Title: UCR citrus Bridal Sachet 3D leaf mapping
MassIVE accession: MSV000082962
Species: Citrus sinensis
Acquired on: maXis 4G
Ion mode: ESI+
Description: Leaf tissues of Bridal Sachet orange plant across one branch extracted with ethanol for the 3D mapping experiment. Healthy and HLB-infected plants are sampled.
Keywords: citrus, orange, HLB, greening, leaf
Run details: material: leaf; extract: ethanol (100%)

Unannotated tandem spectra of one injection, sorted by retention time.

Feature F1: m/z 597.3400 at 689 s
82.9417,8 129.0658,6 149.0405,8 176.8838,10 226.9475,5 231.0804,5 233.1836,9 302.8633,8 321.7889,5 325.9088,5 327.3199,10 341.0978,5 402.8346,8 408.7562,8 414.7733,9 429.0810,7 437.2034,6 438.7379,8 451.2346,7 456.3544,6 474.2164,7 493.2202,12 515.3566,6 532.7736,4 534.2670,9 539.3481,14 553.2328,6 554.8008,5 582.3566,6 583.8096,6 593.3463,9 595.2877,6 595.3467,62 597.3453,100

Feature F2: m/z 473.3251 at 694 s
80.9441,11 87.0378,13 89.0570,74 121.0598,25 133.0854,71 165.0875,32 177.1101,36 225.0398,11 233.1610,17 233.1918,32 239.0990,13 249.0697,42 271.1552,19 277.2162,26 305.1316,32 306.1408,13 309.1889,20 315.1857,29 321.2403,15 345.1243,18 359.2099,33 360.2106,27 361.1972,64 362.1982,19 407.2047,22 411.7430,18 417.2540,31 418.2590,23 419.2303,14 432.9944,16 457.2877,17 459.2661,19 465.8134,17 467.8042,18 471.3394,32 473.3229,100

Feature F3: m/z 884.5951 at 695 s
89.0553,20 119.0426,4 123.0729,3 131.0703,6 133.0834,6 135.0789,3 135.0974,3 147.0790,7 166.0942,3 175.0750,3 175.0956,3 184.8895,3 209.1193,6 215.0885,4 221.1466,4 233.1910,13 235.1294,4 245.1018,4 262.8651,4 277.2137,13 299.1889,5 303.2286,3 310.8406,3 473.0937,4 495.2707,3 616.4848,3 618.2878,3 706.9726,3 713.4584,5 714.4748,3 748.6917,3 757.4658,5 867.5584,11 868.5702,9 882.4968,3 884.5913,100

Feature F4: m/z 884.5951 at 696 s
87.0403,7 89.0546,10 121.0540,3 131.0679,3 133.0835,10 134.0867,3 147.0785,4 155.0598,3 165.0954,4 171.0607,3 177.1129,6 209.0209,3 233.1902,12 234.1964,4 235.1886,3 269.9104,2 277.0794,2 277.2148,14 281.1825,3 303.1500,3 316.1855,3 334.8167,2 355.3444,3 383.2842,3 435.2199,2 480.0505,3 551.7200,2 626.4075,2 655.5715,2 713.4481,8 739.8233,2 759.5358,2 867.5182,2 867.5634,9 868.5721,5 884.5956,100

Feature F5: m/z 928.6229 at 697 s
88.0488,6 89.0555,13 133.0885,14 149.0910,6 149.1338,8 160.1202,6 183.1025,7 188.9912,8 213.9128,8 233.1906,35 244.9216,7 277.2168,28 278.2214,10 320.1871,7 363.9410,6 446.7029,9 462.8731,7 493.9208,7 511.4419,10 514.8017,7 567.1545,10 593.7642,6 687.2524,10 757.4822,20 757.5769,7 758.4689,14 759.4734,6 787.4803,6 795.3016,8 798.5389,7 846.5491,6 852.9248,6 911.5765,10 924.9919,8 926.6091,7 928.6221,100

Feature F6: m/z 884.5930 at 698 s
87.0429,2 89.0567,5 117.0675,2 131.0670,3 133.0840,10 149.0963,3 158.0525,2 165.0870,2 175.0784,2 177.1207,4 191.1069,2 217.1183,2 221.1397,3 233.1911,11 277.2195,8 297.1709,2 324.1940,2 448.0533,2 498.7158,2 532.7883,2 544.3216,2 565.2914,2 570.5018,3 621.1194,2 700.8012,2 713.4062,2 713.4694,2 714.4546,5 743.6447,2 745.4548,2 836.9185,2 867.5855,5 868.4453,2 868.5789,3 869.5856,2 884.5980,100

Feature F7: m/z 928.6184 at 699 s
87.0397,8 89.0575,40 118.0571,8 121.0613,23 122.0699,9 133.0784,21 147.0806,8 150.0686,8 175.0969,10 179.1063,9 184.8902,9 220.8741,8 233.1872,15 233.2092,11 277.2168,11 311.2901,9 317.2252,10 321.2597,9 369.0200,9 389.0123,17 412.8169,11 433.2482,10 444.8096,10 545.9429,10 559.3810,11 678.6214,9 722.5984,9 757.4565,14 758.4824,14 889.5259,9 911.5963,16 912.5995,11 913.0014,13 916.0580,9 917.7664,9 928.6136,100

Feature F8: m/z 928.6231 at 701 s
121.0602,8 121.0982,7 133.0806,8 149.0788,5 155.0704,5 188.0753,10 205.0520,7 212.1372,4 233.1933,24 253.1526,6 259.2126,10 277.2131,5 321.2332,6 374.9588,6 419.2274,6 459.9405,5 520.6951,5 625.3994,9 669.4139,6 684.3551,5 696.2646,5 714.4555,5 757.4664,29 758.4706,18 761.4764,5 794.7462,8 801.5285,5 859.4297,6 878.5126,5 911.2030,6 911.6042,9 913.5867,8 923.9678,5 924.1082,8 926.6054,6 928.6144,100

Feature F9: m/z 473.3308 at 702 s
87.0414,13 89.0557,38 121.0639,40 133.0837,100 133.1120,13 134.0680,17 134.0884,24 147.0776,16 161.0723,14 165.0872,30 177.1061,40 188.1138,25 189.1078,13 219.1224,17 221.1397,24 233.1545,13 233.1962,24 244.1577,14 251.0694,13 253.1323,17 265.1700,13 271.1530,19 277.2269,43 278.2263,22 304.1989,15 315.1780,14 321.2469,31 359.2074,33 408.7454,13 411.2363,32 411.7317,13 427.3007,16 456.3105,14 464.8163,19 471.3390,39 473.3347,18

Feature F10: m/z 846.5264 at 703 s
89.0547,3 115.0713,3 147.0772,3 155.0657,4 171.0625,5 203.9059,3 235.1967,3 263.0588,2 284.0902,3 284.8091,3 311.2950,3 332.3033,3 405.2565,4 416.8996,3 419.2234,5 485.2125,3 507.2744,5 511.9930,3 523.2703,4 525.0086,2 543.4057,3 565.6838,3 567.3265,3 586.2979,2 669.4318,2 714.4865,3 714.5201,3 738.2458,2 813.1128,3 840.4065,3 842.0892,3 842.5829,15 843.5182,5 843.5778,10 844.4865,3 846.5281,100

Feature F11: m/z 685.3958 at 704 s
117.0833,4 143.0688,3 210.9878,2 211.0415,3 235.1285,5 277.2205,4 283.2567,3 291.2178,4 301.0688,2 323.1434,2 368.8170,4 381.2564,2 402.7278,3 405.1665,2 409.0232,3 417.0361,2 418.9945,11 420.0151,3 475.9725,3 478.9565,3 518.8619,2 529.9280,4 533.0793,2 560.3517,2 575.0418,3 579.3756,3 594.8940,2 595.1261,2 620.7153,2 665.4523,2 677.1642,2 682.1823,2 682.5130,4 683.4004,16 683.6136,3 685.3979,100

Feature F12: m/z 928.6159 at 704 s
87.0363,10 89.0556,10 93.0700,5 117.0871,8 121.0660,8 133.0856,13 135.0527,8 135.1140,7 147.0851,14 176.0939,6 179.1068,9 233.1596,7 233.1878,8 277.2174,23 321.2401,10 344.7878,8 353.2229,7 391.2737,6 419.2267,13 496.7021,6 547.7221,6 670.4188,6 674.5110,8 731.8290,7 757.4570,20 773.4485,6 801.5012,6 839.3048,6 879.4568,6 893.0532,7 911.3235,7 911.6003,11 912.6135,6 922.9183,6 925.0035,6 928.6175,100

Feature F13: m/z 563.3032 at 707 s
89.0552,5 149.1040,4 175.0925,3 177.1139,7 221.1480,3 233.1855,3 265.1728,3 271.1570,4 285.1653,5 309.2292,3 315.1760,5 320.1863,4 321.2608,4 322.2504,6 327.2528,4 337.2251,5 345.7416,6 405.2119,5 420.2236,5 433.2281,10 434.2563,4 435.2605,4 436.2549,3 446.2304,3 447.2231,17 457.2755,4 517.4082,4 525.2855,4 535.3234,4 536.3045,6 537.3021,4 547.3869,3 555.3315,8 560.3915,23 561.3719,8 563.3019,100

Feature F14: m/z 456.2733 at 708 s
80.9436,8 188.1020,11 189.0453,8 199.0975,7 209.1221,14 232.1331,9 261.1297,7 274.8878,11 277.2179,21 284.1541,8 284.8083,8 290.8556,10 310.1600,7 315.1877,12 346.7810,8 349.0085,9 363.1804,8 389.2434,7 407.2019,12 421.2296,8 437.3430,7 445.7964,12 449.2898,8 452.9040,8 453.8050,14 456.2740,100

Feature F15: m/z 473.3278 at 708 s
78.9686,13 89.0542,44 103.0276,16 107.9661,12 113.1297,33 121.0622,33 133.0603,12 133.0850,46 144.0778,17 147.0686,14 162.9063,14 165.0895,24 167.1019,14 177.1124,19 193.1201,12 209.1168,18 210.1165,30 217.1182,11 221.1309,13 232.1142,16 243.1195,14 243.1585,15 277.2133,15 314.1729,14 321.2463,18 359.2057,100 385.2447,14 408.7493,18 409.7599,12 411.2265,15 420.2462,21 427.3793,13 459.2772,14 465.3416,24 467.2938,15 471.3291,72

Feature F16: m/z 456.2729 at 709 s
91.0511,7 144.0737,6 150.0724,6 177.1297,6 188.1054,9 199.0919,5 208.0630,6 210.1205,18 214.8533,6 233.1903,6 239.1497,7 243.0960,6 252.8701,6 277.1359,8 287.1443,11 304.1710,7 343.8690,6 349.1880,7 363.1924,6 364.9068,9 365.2598,5 374.8062,7 384.2762,6 390.2196,7 407.1868,6 407.2163,7 445.2743,12 445.7861,7 446.7384,6 451.2265,5 453.2278,6 453.3426,7 453.7807,16 456.2732,100

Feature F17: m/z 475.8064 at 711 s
87.0366,26 89.0547,100 121.0624,83 131.0659,35 133.0828,57 165.0936,29 166.0876,36 167.1048,24 175.1665,26 177.1089,93 188.1019,24 221.1400,69 232.1306,52 233.1931,69 254.1437,36 260.1595,25 273.1482,23 276.1549,29 277.2179,91 283.1741,35 304.2119,33 320.6825,27 361.2069,25 393.2077,34 408.7494,55 409.2462,44 411.2269,98 411.7372,23 445.1791,33 451.2399,32 459.2831,67 465.3197,25 467.2881,55 468.2953,23 475.8066,88

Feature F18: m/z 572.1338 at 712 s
89.0552,22 121.0629,14 123.0764,3 131.0673,5 133.0841,30 147.0790,6 149.0835,3 165.0907,14 177.1117,21 191.1038,5 219.1208,3 221.1432,7 233.1898,34 255.1581,4 265.1624,3 277.2160,42 278.2185,3 284.0554,4 299.0597,4 300.0623,6 303.0488,3 321.2468,12 343.7841,3 365.2683,4 447.2600,16 506.1004,6 507.1062,3 515.3604,4 543.1057,6 544.1069,3 559.3845,100 560.3906,3 569.3164,21 570.3069,3 570.4146,3 572.1351,32

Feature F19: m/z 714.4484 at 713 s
127.0275,2 188.0676,2 199.0907,3 213.1163,2 215.0841,2 243.1242,3 303.1426,2 391.1980,3 435.2252,2 463.2537,2 479.2541,3 641.3536,4 710.4942,5 711.5016,4 714.4489,100

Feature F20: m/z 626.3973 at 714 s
127.0364,2 171.0585,2 199.0940,6 215.0915,2 243.1208,2 259.1194,2 271.1565,2 287.1482,5 347.1686,2 375.2030,2 391.1924,2 553.3008,2 623.4501,5 626.3961,100

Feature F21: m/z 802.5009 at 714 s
122.0659,2 127.0331,1 131.0744,1 152.0802,2 184.0682,3 199.0936,3 209.1194,2 225.0845,2 232.1769,2 233.1791,4 243.1189,2 257.1764,2 259.1181,2 261.0956,2 271.1457,3 287.1519,3 347.1644,2 391.1968,2 419.2256,2 446.7118,3 464.2520,2 567.3151,2 568.2907,2 595.3283,2 625.3922,2 669.4079,3 729.3981,2 730.3992,2 743.4303,2 763.3910,2 798.5555,11 799.4500,2 799.4978,2 799.5585,5 800.5480,2 802.4988,100

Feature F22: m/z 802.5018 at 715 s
90.9718,3 121.0526,2 133.0833,2 141.0495,2 171.0655,3 175.1371,2 183.1012,3 188.0602,2 218.0727,2 222.8670,2 229.1076,2 234.1968,2 235.0546,2 244.1292,2 271.0884,2 272.2166,2 277.0672,2 287.1457,5 347.1674,4 362.2051,2 375.1976,3 391.2000,2 438.0671,2 463.2500,5 479.2370,2 551.3284,3 567.3036,3 669.4365,3 729.4017,2 781.5231,2 781.5645,2 798.5488,8 799.2760,2 799.4805,2 799.5389,5 802.5003,100

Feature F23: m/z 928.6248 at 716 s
87.0415,17 89.0607,15 131.0672,14 133.0853,11 149.1315,10 177.1017,8 179.0955,11 188.0489,8 191.1031,11 208.0140,13 221.1383,12 233.1857,23 234.9146,12 259.2134,10 277.2253,18 283.9046,9 311.2896,13 321.2365,11 328.9730,13 341.9622,9 375.2036,8 412.2464,10 441.2709,11 449.3083,10 464.6967,9 541.3799,13 641.3228,8 739.9462,8 757.4755,28 758.4767,29 842.1392,9 890.5481,9 911.5816,9 924.0161,10 926.6470,19 928.6205,100

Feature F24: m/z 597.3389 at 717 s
115.0705,4 157.1199,3 165.0889,5 166.0855,8 178.1275,5 200.1063,5 228.1491,6 233.1972,4 243.1250,5 244.8385,4 262.8817,3 293.2387,5 295.7039,8 346.8009,4 359.0754,5 371.8267,5 384.7432,3 403.7424,3 420.2199,4 437.2885,4 456.7841,6 465.2606,6 494.7486,3 532.7978,4 537.3326,6 552.5616,5 593.6179,5 594.2930,4 594.3696,4 595.0705,7 595.3440,24 597.3456,100

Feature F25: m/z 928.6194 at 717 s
118.9675,4 121.0612,7 133.0625,4 133.0863,10 149.0993,6 165.0906,5 177.1133,4 191.1063,9 226.9537,4 233.1938,18 277.2188,17 292.1218,5 292.9504,5 317.1968,4 324.1949,4 410.9495,5 428.9716,4 486.2592,4 566.8292,4 606.7454,4 629.7886,4 669.4350,4 713.4746,5 757.4803,25 757.5450,4 758.4681,9 766.1486,4 793.5526,4 813.9019,6 852.3219,4 885.1217,4 911.5004,4 911.5974,6 922.8802,4 924.0090,11 928.6221,100

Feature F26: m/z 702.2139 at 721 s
149.0412,6 167.0540,16 223.0639,43 224.0643,15 225.0424,73 226.0420,7 227.0246,9 227.0411,8 239.0931,10 266.9983,17 281.0518,12 283.0337,10 285.0091,42 286.0110,7 287.0099,8 297.0845,28 298.0824,7 299.0624,79 300.0652,17 301.0658,7 355.0710,64 356.0724,24 357.0707,13 359.0284,29 360.0296,15 361.0298,8 371.1006,100 372.1026,36 373.0988,20 374.0974,10 429.0921,20 430.0916,11 431.0891,6 445.1193,49 446.1204,20 447.1223,10

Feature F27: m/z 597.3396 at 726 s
140.9051,6 142.9371,5 143.0301,6 156.0899,7 165.0888,6 177.1181,10 190.9043,6 200.8713,4 225.0426,7 230.1384,6 251.1663,6 252.1665,7 269.2377,4 270.2498,4 270.8415,5 279.0059,6 280.8910,6 374.2111,7 384.7322,6 427.3425,6 427.9596,6 441.3021,10 454.4804,5 454.8630,5 503.3564,4 526.2796,6 533.4620,6 535.2668,7 551.3055,7 556.4462,4 585.3481,7 592.7727,4 593.2465,4 594.3464,6 595.3447,73 597.3458,100

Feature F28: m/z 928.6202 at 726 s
89.0558,10 118.0735,6 133.0822,22 139.0689,8 150.0524,5 168.1098,5 200.1029,4 209.1094,6 233.1921,20 243.1127,6 248.8867,5 277.2170,29 279.1568,5 283.1728,6 303.2389,4 361.1693,8 377.1972,7 441.2973,6 530.3308,5 626.3892,5 679.9810,8 713.4517,16 714.4565,5 757.4704,36 758.4682,21 797.6627,5 801.0902,5 863.7077,6 893.2048,5 911.5990,8 912.5740,6 912.6228,5 923.9503,6 925.0145,5 925.0875,6 928.6207,100

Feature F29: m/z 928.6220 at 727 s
83.0841,4 121.0622,6 131.0655,5 175.0921,5 193.1235,4 209.1162,4 233.1922,18 252.9974,4 259.1110,3 271.1447,4 275.1970,4 277.2175,7 297.9077,6 299.1988,4 321.2307,4 337.0952,4 361.2365,7 384.8769,5 443.2838,4 456.8430,4 509.1021,4 613.4045,3 626.4126,5 635.7972,5 669.4366,7 757.4751,28 758.4667,19 759.4875,4 827.0078,4 873.4375,4 911.6017,15 923.9783,4 924.0298,4 925.0341,4 926.6528,6 928.6196,100

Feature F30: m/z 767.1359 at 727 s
87.0460,10 90.9708,11 127.0312,9 147.0657,11 167.0571,19 184.8646,10 224.0590,13 226.0456,16 227.1235,9 266.9886,9 290.2131,12 292.1093,10 299.0605,20 301.0566,19 325.3093,13 327.9694,9 344.9794,13 353.1839,9 362.9251,9 415.1237,10 416.0512,10 475.9769,9 478.9808,12 489.0496,12 498.9640,9 551.0247,16 564.0284,11 565.0476,9 581.1011,23 625.3876,21 652.2506,10 654.3322,10 655.1169,9 713.4413,22 765.4958,10 767.1458,100
